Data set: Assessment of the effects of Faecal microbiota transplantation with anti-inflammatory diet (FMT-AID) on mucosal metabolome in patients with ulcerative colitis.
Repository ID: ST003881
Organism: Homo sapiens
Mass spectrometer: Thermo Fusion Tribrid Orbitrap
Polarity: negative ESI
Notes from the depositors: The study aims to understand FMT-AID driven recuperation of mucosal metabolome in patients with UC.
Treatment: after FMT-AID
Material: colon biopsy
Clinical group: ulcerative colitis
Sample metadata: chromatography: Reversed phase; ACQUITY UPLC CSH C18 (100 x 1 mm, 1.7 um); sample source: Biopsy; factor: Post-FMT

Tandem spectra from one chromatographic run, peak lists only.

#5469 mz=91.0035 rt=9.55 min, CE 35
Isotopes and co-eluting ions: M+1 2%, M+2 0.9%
53.420,84 54.879,96 67.211,94 70.821,77 75.720,84 76.125,92 77.190,100 83.742,89

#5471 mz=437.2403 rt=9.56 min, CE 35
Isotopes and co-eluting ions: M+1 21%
61.988,100 78.959,2 173.541,3

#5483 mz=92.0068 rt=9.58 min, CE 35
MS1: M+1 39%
53.545,94 53.753,100 54.211,84 55.440,87 57.083,79 63.568,86 69.099,90 75.395,87 85.424,85

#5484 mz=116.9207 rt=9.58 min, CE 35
73.029,4 99.925,100 100.926,6

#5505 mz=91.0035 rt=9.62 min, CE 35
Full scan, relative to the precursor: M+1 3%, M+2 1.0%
50.146,100 51.158,61 57.059,77 58.940,74 71.907,64 89.424,74

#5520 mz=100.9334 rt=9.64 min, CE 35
52.155,11 53.487,12 54.151,13 83.931,33 100.933,100

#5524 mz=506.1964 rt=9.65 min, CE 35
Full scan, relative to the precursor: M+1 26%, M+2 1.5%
100.933,100 130.944,54 309.280,11

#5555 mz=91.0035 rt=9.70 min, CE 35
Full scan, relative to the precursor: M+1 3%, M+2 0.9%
52.003,94 73.680,100 78.267,96 84.420,98

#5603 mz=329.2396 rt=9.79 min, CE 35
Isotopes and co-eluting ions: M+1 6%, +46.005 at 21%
59.014,84 72.973,24 83.050,62 88.866,23 89.866,22 108.930,25 149.972,45 149.981,50 149.990,67 149.999,38 150.008,27 180.125,26 245.116,29 284.246,29 285.250,42 309.265,27 329.235,100

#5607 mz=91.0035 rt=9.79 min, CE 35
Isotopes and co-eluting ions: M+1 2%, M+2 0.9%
61.605,90 64.183,88 69.785,84 74.560,100 76.785,98 84.158,80

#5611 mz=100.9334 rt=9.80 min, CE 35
77.038,17 83.931,55 90.994,18 90.998,16 100.933,100

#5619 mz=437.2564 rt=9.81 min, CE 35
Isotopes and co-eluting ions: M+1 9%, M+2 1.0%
59.014,100 60.017,14 61.018,11 61.988,31 78.959,10 86.024,4 152.996,11 157.062,5 158.065,2 205.160,8 206.163,7 207.166,4 233.191,5 234.194,7 235.197,5 277.181,42 278.184,85 279.187,80 437.256,32

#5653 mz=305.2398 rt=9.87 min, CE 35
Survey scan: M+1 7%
59.014,31 62.032,11 79.957,11 98.019,11 142.049,11 196.932,11 237.032,11 261.250,15 283.265,17 305.239,100

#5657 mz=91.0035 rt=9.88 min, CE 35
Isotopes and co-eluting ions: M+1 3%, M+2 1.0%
65.589,100 70.095,88

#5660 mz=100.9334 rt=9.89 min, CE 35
58.938,9 83.931,27 94.031,9 100.933,100

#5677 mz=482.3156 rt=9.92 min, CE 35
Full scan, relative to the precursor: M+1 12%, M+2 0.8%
78.959,24 80.963,3 140.011,10 152.996,5 196.038,17 197.042,6 198.042,6 214.048,3 255.233,4 283.264,68 284.268,98 285.270,100 482.316,47

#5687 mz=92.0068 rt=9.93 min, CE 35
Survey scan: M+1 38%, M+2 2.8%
50.430,100 50.514,100 51.927,87 57.423,77 64.805,90

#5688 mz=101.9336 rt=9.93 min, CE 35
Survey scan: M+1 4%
83.931,95 90.878,100 92.925,86

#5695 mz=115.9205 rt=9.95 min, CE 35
83.931,3 99.925,100 115.920,78

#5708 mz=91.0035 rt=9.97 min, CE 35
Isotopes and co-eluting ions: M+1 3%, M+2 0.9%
54.597,85 83.484,100

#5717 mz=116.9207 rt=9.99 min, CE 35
73.029,3 99.926,100 100.926,5

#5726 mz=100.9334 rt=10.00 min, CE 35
50.991,10 54.011,11 83.930,57 100.933,100

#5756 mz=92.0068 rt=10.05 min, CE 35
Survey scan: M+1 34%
73.010,100 76.156,90

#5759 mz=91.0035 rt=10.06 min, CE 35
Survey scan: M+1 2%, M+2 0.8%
55.732,90 59.187,81 59.670,79 60.596,80 61.922,87 62.961,100

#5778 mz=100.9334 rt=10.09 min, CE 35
82.992,9 83.931,30 100.933,100

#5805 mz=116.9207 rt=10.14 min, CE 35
73.029,3 99.926,100 100.926,6

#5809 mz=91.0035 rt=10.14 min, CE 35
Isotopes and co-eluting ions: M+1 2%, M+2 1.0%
51.909,100 54.558,75 58.597,98 67.107,72 76.399,87

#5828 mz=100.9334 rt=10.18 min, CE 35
57.924,10 72.995,9 83.931,42 100.933,100

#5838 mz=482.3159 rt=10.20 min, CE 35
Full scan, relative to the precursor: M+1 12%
56.981,2 59.066,2 65.998,2 78.959,32 80.963,2 82.050,2 95.861,2 96.960,10 125.889,2 140.011,7 152.995,11 196.038,12 197.041,7 198.042,4 200.156,2 208.022,2 214.048,3 255.233,17 283.264,63 284.268,95 285.270,100 482.316,39

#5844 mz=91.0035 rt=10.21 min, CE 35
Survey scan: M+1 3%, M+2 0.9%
58.250,100

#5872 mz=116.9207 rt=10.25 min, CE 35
73.029,6 99.925,100 100.926,6

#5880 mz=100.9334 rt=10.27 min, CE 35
83.931,30 86.114,8 100.933,100

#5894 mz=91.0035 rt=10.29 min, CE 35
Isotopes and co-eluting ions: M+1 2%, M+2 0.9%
62.174,88 62.460,79 64.115,90 69.333,100 86.532,90

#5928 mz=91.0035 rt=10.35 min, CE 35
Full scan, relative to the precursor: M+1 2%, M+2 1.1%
51.223,97 55.260,85 56.341,78 57.380,81 60.820,100 62.744,91 73.585,90

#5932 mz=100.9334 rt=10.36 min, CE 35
65.058,12 74.098,15 83.931,37 91.921,13 100.933,100

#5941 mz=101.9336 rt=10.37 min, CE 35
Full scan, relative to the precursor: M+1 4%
56.911,88 61.998,100 81.945,92

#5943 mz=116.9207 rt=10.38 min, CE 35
73.029,5 99.925,100 100.926,6

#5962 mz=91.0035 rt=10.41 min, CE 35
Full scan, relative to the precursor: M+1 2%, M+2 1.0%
51.260,87 51.877,82 58.600,96 82.134,100

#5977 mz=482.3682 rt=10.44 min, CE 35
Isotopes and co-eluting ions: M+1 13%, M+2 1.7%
55.931,7 78.959,37 79.957,7 96.960,23 140.011,7 149.963,8 149.973,9 149.981,15 149.990,14 149.998,11 150.008,11 152.996,38 157.066,7 255.233,100 261.015,8 283.263,32 284.268,39 285.270,60 390.356,13 407.020,7 435.360,14 436.363,87

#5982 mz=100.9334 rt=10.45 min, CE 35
78.103,11 83.931,37 100.933,100

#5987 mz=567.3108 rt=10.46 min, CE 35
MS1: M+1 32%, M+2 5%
100.933,100 130.944,52

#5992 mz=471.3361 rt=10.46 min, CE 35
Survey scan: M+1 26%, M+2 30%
58.984,44 74.931,41 77.942,41 90.872,37 96.960,100 114.975,35 143.895,45 458.810,43

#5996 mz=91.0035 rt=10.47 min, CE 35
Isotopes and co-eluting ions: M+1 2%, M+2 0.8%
54.453,76 54.535,74 60.711,94 64.550,93 72.263,97 79.535,82 81.079,100

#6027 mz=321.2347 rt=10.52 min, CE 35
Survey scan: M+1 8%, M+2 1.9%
59.014,100 78.959,85 80.965,46 96.960,34 122.987,32 167.900,30 176.152,46 221.145,44 250.285,31 259.234,45 303.223,79 303.909,40 321.235,95

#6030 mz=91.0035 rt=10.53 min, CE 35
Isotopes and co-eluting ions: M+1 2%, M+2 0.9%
53.743,85 69.152,76 86.477,100

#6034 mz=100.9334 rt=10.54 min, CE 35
62.907,15 83.931,67 85.995,14 100.933,100

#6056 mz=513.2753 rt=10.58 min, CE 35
62.964,86 78.959,100 80.974,66 138.931,2 151.017,3 152.996,3 167.011,4 181.027,3 197.022,9 201.250,2 224.069,2 227.202,19 228.205,21 230.129,2 242.982,4 333.257,3 349.253,7 419.293,19 449.303,17 453.281,12 513.275,95

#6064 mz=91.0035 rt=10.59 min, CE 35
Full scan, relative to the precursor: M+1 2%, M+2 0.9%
56.300,97 58.731,96 64.035,100

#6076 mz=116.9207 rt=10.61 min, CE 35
73.029,7 99.926,100 100.926,5

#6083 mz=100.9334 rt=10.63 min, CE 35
52.040,11 72.976,12 83.931,40 100.933,100

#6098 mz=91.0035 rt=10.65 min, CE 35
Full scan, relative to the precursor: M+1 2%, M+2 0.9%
50.704,86 51.901,72 56.641,100 62.546,75 74.859,83 79.589,84 87.496,83

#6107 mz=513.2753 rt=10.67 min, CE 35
57.030,3 61.988,2 62.964,100 78.959,99 80.974,67 113.899,2 167.012,6 181.027,3 197.022,5 333.252,3 349.252,6 419.293,22 449.304,19 450.774,2 513.275,86

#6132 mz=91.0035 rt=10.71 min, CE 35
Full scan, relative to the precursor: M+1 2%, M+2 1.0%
50.054,86 55.071,89 58.566,97 64.146,91 67.490,100 72.981,88 75.245,95

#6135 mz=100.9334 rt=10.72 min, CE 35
72.235,10 83.931,34 100.933,100

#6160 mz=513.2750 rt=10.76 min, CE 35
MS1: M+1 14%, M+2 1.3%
57.030,2 62.964,88 78.959,100 80.974,61 167.011,6 181.027,3 197.022,9 333.257,3 349.253,8 419.293,23 420.300,2 449.304,18 513.275,95

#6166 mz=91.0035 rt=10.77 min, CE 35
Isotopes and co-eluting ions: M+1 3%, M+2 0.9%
65.274,100 79.845,76

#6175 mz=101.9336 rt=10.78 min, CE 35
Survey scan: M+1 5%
83.931,80 97.904,80 99.925,100

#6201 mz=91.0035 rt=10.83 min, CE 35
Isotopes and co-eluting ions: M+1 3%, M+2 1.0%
51.000,94 67.869,100 69.426,90 72.718,90

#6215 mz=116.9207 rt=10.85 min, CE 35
73.029,5 99.926,100 100.926,7

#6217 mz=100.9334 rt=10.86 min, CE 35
79.012,8 83.931,37 100.933,100

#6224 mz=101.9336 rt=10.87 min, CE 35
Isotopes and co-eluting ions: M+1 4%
83.931,66 95.003,46 101.933,100

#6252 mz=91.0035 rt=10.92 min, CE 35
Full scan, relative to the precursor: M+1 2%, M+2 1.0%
52.018,96 52.387,96 61.355,100 61.600,90 68.136,88 76.973,95 77.761,94 81.203,86 82.748,90

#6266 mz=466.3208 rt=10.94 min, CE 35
78.959,100 80.963,2 140.012,38 196.038,5 197.041,3 268.273,2 269.276,2 405.277,12
